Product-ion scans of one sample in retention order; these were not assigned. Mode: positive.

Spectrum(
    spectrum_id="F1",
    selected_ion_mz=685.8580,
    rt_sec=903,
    data=[(640.315, 100), (527.286, 26), (641.224, 24), (668.417, 23), (666.599, 21), (652.221, 21), (666.374, 16), (643.216, 15), (666.897, 15), (684.336, 14)]
)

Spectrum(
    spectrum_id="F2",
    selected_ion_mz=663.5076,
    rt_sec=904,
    data=[(607.323, 100), (551.263, 83), (549.301, 43), (552.246, 31), (336.143, 27), (608.348, 27), (495.286, 26), (550.258, 18), (496.236, 14), (449.194, 12)]
)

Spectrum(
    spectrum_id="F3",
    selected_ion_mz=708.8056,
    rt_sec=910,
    data=[(663.415, 100), (664.402, 35), (607.300, 34), (608.329, 18), (609.310, 4), (552.244, 4), (665.331, 3), (639.515, 2), (551.203, 2), (635.458, 2)]
)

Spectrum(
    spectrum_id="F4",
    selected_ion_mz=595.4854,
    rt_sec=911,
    data=[(313.182, 100), (255.110, 22), (577.245, 21), (271.114, 15), (314.164, 15), (509.158, 10), (213.100, 5), (511.130, 3), (578.284, 3), (469.236, 3)]
)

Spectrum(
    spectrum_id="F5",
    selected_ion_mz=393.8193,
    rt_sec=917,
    data=[(268.144, 100), (269.144, 34), (267.152, 20), (134.102, 17), (323.167, 14), (335.207, 13), (199.107, 11), (251.161, 8), (309.230, 8), (322.199, 8)]
)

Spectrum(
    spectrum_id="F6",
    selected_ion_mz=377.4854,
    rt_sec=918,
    data=[(293.181, 100), (251.143, 36), (253.160, 30), (294.214, 20), (283.167, 19), (307.155, 17), (297.202, 15), (183.110, 15), (252.137, 12), (279.186, 10)]
)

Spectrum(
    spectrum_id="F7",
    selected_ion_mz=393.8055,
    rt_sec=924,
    data=[(268.131, 100), (269.108, 41), (267.170, 28), (134.101, 15), (335.234, 13), (323.221, 13), (211.069, 11), (199.093, 10), (225.107, 7), (253.077, 7)]
)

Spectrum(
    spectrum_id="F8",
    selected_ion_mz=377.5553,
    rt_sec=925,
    data=[(293.176, 100), (251.151, 40), (294.197, 21), (283.212, 18), (307.214, 16), (253.154, 16), (183.138, 13), (195.110, 13), (269.245, 11), (297.240, 11)]
)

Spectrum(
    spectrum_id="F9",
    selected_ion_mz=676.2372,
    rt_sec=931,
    data=[(336.134, 100), (563.252, 75), (350.134, 50), (549.247, 42), (463.189, 27), (449.199, 21), (564.285, 20), (337.172, 15), (550.258, 11), (218.045, 10)]
)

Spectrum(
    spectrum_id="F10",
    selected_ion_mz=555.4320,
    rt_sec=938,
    data=[(511.200, 100), (537.110, 60), (525.105, 47), (538.964, 45), (379.114, 37), (493.087, 33), (367.229, 29), (467.041, 29), (508.335, 27), (539.112, 26)]
)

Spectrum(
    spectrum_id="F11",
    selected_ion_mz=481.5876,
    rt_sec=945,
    data=[(355.204, 100), (356.210, 23), (325.194, 15), (453.211, 3), (326.170, 2), (357.191, 2), (454.204, 2), (191.116, 2), (453.404, 1), (341.267, 1)]
)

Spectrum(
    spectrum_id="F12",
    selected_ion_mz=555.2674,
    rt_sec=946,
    data=[(313.161, 100), (538.998, 38), (524.928, 24), (314.153, 20), (537.193, 16), (235.105, 16), (371.159, 15), (430.286, 15), (511.243, 15), (526.064, 14)]
)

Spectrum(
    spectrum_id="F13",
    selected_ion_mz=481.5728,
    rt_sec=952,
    data=[(355.183, 100), (356.183, 24), (325.166, 16), (296.317, 12), (283.151, 9), (465.332, 6), (357.176, 5), (435.221, 5), (453.286, 5), (326.223, 4)]
)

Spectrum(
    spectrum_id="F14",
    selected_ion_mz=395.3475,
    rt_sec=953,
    data=[(377.262, 100), (311.168, 55), (269.124, 40), (251.101, 22), (268.155, 19), (307.164, 19), (293.207, 17), (349.159, 12), (375.269, 12), (241.093, 10)]
)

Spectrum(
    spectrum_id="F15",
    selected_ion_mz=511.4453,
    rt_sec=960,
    data=[(327.166, 100), (343.049, 98), (283.094, 95), (467.177, 83), (449.161, 52), (465.320, 46), (395.108, 42), (495.049, 40), (466.303, 40), (442.235, 37)]
)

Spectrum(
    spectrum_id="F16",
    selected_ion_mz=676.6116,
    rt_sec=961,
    data=[(563.243, 100), (336.142, 86), (350.143, 55), (549.234, 48), (463.251, 33), (564.268, 21), (337.169, 20), (218.077, 15), (449.209, 14), (641.058, 12)]
)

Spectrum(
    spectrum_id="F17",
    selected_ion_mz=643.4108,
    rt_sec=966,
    data=[(475.186, 100), (473.203, 76), (599.244, 57), (474.152, 50), (640.301, 24), (371.298, 23), (385.232, 22), (449.167, 21), (461.150, 19), (490.022, 19)]
)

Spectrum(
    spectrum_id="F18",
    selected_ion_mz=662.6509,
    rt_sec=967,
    data=[(549.249, 100), (336.122, 88), (449.244, 28), (550.224, 25), (218.077, 14), (337.122, 12), (450.265, 10), (354.197, 7), (551.233, 6), (338.159, 4)]
)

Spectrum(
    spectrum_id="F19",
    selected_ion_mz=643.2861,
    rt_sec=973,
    data=[(473.127, 100), (599.240, 76), (556.196, 75), (475.180, 62), (474.121, 37), (600.281, 27), (493.134, 22), (196.120, 20), (581.310, 19), (511.331, 18)]
)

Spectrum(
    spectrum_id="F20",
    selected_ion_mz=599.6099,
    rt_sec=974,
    data=[(433.204, 100), (555.241, 66), (597.424, 33), (467.226, 26), (556.171, 24), (581.319, 23), (511.253, 22), (449.176, 19), (313.172, 18), (590.308, 17)]
)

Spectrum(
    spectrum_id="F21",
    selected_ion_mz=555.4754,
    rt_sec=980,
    data=[(511.213, 100), (371.097, 55), (327.197, 44), (512.251, 36), (311.162, 35), (539.023, 29), (537.352, 29), (379.216, 27), (467.168, 26), (536.530, 24)]
)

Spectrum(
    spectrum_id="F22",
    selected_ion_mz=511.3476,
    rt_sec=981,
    data=[(283.107, 100), (467.211, 88), (327.119, 87), (465.301, 83), (507.288, 79), (493.291, 75), (343.042, 68), (492.230, 41), (468.265, 40), (177.048, 38)]
)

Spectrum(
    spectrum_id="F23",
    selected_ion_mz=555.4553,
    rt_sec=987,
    data=[(371.254, 100), (511.262, 78), (539.000, 75), (553.263, 65), (432.303, 54), (539.244, 52), (430.385, 51), (537.144, 47), (276.247, 46), (327.023, 45)]
)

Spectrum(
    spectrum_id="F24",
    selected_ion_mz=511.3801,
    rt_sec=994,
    data=[(283.122, 100), (467.250, 80), (327.113, 79), (495.371, 67), (465.252, 54), (303.028, 31), (493.346, 30), (491.343, 29), (453.175, 28), (377.224, 27)]
)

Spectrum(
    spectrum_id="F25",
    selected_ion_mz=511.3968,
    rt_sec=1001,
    data=[(495.269, 100), (327.147, 82), (283.174, 75), (493.277, 60), (467.149, 46), (423.176, 36), (446.057, 23), (468.173, 22), (379.175, 19), (439.272, 17)]
)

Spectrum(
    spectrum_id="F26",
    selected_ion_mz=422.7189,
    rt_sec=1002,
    data=[(336.240, 100), (337.223, 32), (350.261, 15), (134.107, 13), (148.089, 11), (351.264, 9), (322.211, 7), (338.273, 6), (377.209, 5), (162.024, 4)]
)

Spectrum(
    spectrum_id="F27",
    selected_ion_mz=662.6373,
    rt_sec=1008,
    data=[(336.137, 100), (549.255, 98), (449.234, 37), (550.265, 24), (337.114, 14), (218.074, 14), (354.156, 8), (450.201, 7), (551.264, 6), (236.086, 4)]
)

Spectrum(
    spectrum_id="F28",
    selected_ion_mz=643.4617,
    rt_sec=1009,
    data=[(609.431, 100), (599.280, 92), (551.482, 48), (467.256, 36), (537.207, 35), (474.173, 33), (597.281, 30), (625.397, 30), (555.273, 29), (213.041, 28)]
)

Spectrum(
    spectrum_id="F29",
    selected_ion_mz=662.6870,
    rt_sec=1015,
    data=[(549.238, 100), (336.113, 92), (449.220, 34), (550.235, 21), (337.132, 19), (354.169, 10), (218.078, 10), (450.201, 6), (543.331, 5), (551.151, 5)]
)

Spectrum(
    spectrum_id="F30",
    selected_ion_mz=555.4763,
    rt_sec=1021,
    data=[(327.118, 100), (511.220, 99), (539.040, 86), (371.201, 86), (510.309, 80), (337.091, 68), (513.196, 63), (539.353, 60), (536.188, 58), (298.348, 57)]
)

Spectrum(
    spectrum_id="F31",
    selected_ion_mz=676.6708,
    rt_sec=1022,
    data=[(563.246, 100), (336.141, 87), (549.227, 49), (350.141, 47), (463.233, 29), (564.271, 23), (337.104, 19), (449.223, 15), (218.107, 10), (354.121, 9)]
)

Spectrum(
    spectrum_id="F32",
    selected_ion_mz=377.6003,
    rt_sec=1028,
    data=[(293.150, 100), (251.138, 38), (253.162, 22), (294.148, 20), (307.213, 19), (283.232, 18), (297.211, 14), (183.080, 13), (252.126, 13), (213.114, 11)]
)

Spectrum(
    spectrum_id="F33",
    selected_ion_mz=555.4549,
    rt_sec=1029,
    data=[(371.199, 100), (511.254, 90), (539.349, 53), (537.385, 47), (545.227, 41), (525.127, 38), (538.201, 38), (464.178, 36), (539.083, 33), (361.049, 32)]
)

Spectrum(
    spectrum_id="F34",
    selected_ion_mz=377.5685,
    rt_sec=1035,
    data=[(293.166, 100), (251.156, 47), (294.176, 28), (253.127, 26), (307.200, 19), (283.217, 16), (297.208, 14), (183.093, 12), (227.156, 10), (197.107, 10)]
)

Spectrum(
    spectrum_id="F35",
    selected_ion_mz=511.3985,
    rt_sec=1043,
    data=[(467.165, 100), (507.280, 84), (283.118, 65), (343.096, 59), (327.132, 51), (495.294, 40), (493.255, 38), (371.147, 37), (465.315, 31), (468.193, 30)]
)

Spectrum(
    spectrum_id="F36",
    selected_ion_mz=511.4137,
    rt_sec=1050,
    data=[(495.244, 100), (343.091, 93), (467.226, 91), (465.327, 83), (371.106, 56), (303.057, 51), (377.279, 50), (327.131, 50), (238.992, 44), (442.077, 41)]
)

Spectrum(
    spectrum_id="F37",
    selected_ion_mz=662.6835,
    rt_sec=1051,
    data=[(336.130, 100), (549.241, 96), (449.221, 30), (337.144, 22), (550.315, 19), (218.143, 14), (354.116, 9), (450.220, 6), (551.271, 5), (467.279, 4)]
)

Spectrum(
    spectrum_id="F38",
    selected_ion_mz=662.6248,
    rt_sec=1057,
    data=[(549.246, 100), (336.158, 84), (449.220, 38), (550.260, 21), (354.155, 12), (337.146, 10), (450.265, 10), (218.088, 9), (467.241, 4), (543.342, 3)]
)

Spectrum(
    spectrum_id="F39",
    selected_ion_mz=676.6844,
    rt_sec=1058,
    data=[(563.239, 100), (336.150, 93), (350.197, 63), (549.231, 47), (463.220, 28), (564.218, 21), (337.068, 18), (449.240, 18), (641.039, 15), (218.054, 14)]
)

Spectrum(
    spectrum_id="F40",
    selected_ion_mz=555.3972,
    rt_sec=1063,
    data=[(511.194, 100), (222.039, 34), (371.058, 34), (525.000, 29), (532.242, 29), (537.247, 28), (539.255, 25), (512.404, 24), (327.208, 21), (509.276, 21)]
)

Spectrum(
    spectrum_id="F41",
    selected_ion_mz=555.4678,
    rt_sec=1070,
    data=[(511.146, 100), (539.058, 72), (533.633, 69), (371.096, 68), (525.154, 57), (222.085, 46), (526.062, 44), (535.767, 40), (512.264, 36), (514.273, 35)]
)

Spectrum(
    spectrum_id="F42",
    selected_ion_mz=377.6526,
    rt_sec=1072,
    data=[(293.167, 100), (251.141, 37), (253.145, 28), (307.195, 20), (294.212, 19), (297.241, 17), (283.218, 16), (183.077, 14), (269.203, 14), (252.140, 13)]
)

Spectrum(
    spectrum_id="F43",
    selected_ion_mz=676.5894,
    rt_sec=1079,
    data=[(563.250, 100), (336.149, 76), (350.175, 46), (549.280, 37), (463.241, 27), (338.338, 17), (337.123, 15), (564.200, 13), (351.209, 11), (449.234, 11)]
)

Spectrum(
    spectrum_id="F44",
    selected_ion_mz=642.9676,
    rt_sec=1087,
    data=[(599.249, 100), (196.091, 55), (622.579, 55), (214.086, 55), (511.215, 41), (623.516, 40), (555.238, 31), (197.086, 30), (624.370, 29), (621.591, 27)]
)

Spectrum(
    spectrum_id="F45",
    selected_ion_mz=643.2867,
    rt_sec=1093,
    data=[(599.289, 100), (641.231, 58), (196.124, 52), (626.241, 35), (626.669, 34), (613.351, 32), (197.044, 31), (621.361, 31), (610.272, 28), (594.143, 27)]
)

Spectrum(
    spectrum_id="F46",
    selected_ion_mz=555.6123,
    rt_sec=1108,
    data=[(539.047, 100), (511.179, 43), (525.095, 33), (535.754, 25), (512.961, 25), (521.681, 24), (509.752, 23), (542.821, 18), (510.163, 17), (513.839, 16)]
)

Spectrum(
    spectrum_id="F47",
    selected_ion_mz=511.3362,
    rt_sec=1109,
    data=[(502.776, 100), (494.455, 71), (449.950, 68), (491.756, 65), (471.381, 64), (483.853, 56), (500.403, 53), (432.740, 52), (467.233, 50), (490.186, 46)]
)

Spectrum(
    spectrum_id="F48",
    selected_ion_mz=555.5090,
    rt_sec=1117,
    data=[(511.231, 100), (510.017, 75), (538.987, 72), (493.158, 61), (495.171, 53), (540.491, 53), (526.059, 44), (495.748, 41), (524.883, 39), (541.370, 38)]
)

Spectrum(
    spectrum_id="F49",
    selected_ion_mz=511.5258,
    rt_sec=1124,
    data=[(449.909, 100), (467.140, 53), (495.173, 47), (492.562, 45), (465.891, 36), (453.028, 35), (494.587, 34), (343.006, 33), (503.999, 27), (497.524, 27)]
)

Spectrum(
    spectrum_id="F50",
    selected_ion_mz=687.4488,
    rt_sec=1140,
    data=[(668.317, 100), (643.288, 76), (669.252, 62), (581.257, 47), (640.268, 39), (662.164, 35), (685.307, 30), (496.904, 29), (670.415, 26), (623.796, 24)]
)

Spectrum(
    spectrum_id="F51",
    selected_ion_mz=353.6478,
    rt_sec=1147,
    data=[(214.965, 100), (284.984, 71), (165.034, 61), (216.946, 32), (286.982, 25), (321.003, 18), (285.997, 15), (215.960, 11), (166.089, 5), (292.987, 5)]
)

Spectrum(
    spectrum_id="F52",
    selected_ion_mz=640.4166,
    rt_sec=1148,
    data=[(196.080, 100), (214.079, 53), (527.210, 37), (612.278, 15), (527.370, 12), (427.172, 11), (528.195, 10), (622.276, 9), (621.178, 8), (535.042, 8)]
)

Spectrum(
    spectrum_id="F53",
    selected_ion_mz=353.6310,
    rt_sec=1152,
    data=[(214.968, 100), (285.014, 85), (165.016, 82), (216.940, 29), (320.989, 23), (286.956, 19), (285.959, 10), (216.004, 9), (322.965, 7), (311.007, 6)]
)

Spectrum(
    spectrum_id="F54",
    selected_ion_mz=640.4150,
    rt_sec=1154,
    data=[(196.106, 100), (214.126, 42), (427.233, 30), (527.234, 24), (612.259, 10), (197.055, 10), (622.076, 9), (215.076, 9), (611.989, 9), (186.077, 8)]
)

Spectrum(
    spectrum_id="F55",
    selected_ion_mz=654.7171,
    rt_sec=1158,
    data=[(196.152, 100), (210.095, 95), (214.083, 63), (441.240, 37), (541.280, 23), (427.221, 19), (228.167, 19), (527.243, 18), (542.287, 15), (211.074, 15)]
)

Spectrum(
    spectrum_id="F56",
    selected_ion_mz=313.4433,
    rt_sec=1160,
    data=[(296.355, 100), (111.104, 40), (123.139, 37), (107.065, 36), (292.804, 35), (257.291, 32), (309.812, 27), (288.803, 23), (295.296, 23), (283.772, 23)]
)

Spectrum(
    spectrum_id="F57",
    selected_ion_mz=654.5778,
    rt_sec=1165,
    data=[(196.095, 100), (210.078, 76), (441.269, 59), (626.364, 50), (214.097, 47), (541.248, 38), (228.048, 37), (427.253, 30), (527.329, 20), (615.642, 18)]
)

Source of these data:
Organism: Fungi
Mass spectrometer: amaZon X
Preparation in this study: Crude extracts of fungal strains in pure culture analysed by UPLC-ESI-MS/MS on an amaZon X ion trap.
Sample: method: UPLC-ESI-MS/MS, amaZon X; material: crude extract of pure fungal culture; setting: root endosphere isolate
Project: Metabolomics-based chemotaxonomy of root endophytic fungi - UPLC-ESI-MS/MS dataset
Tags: Endophytes, Fungi
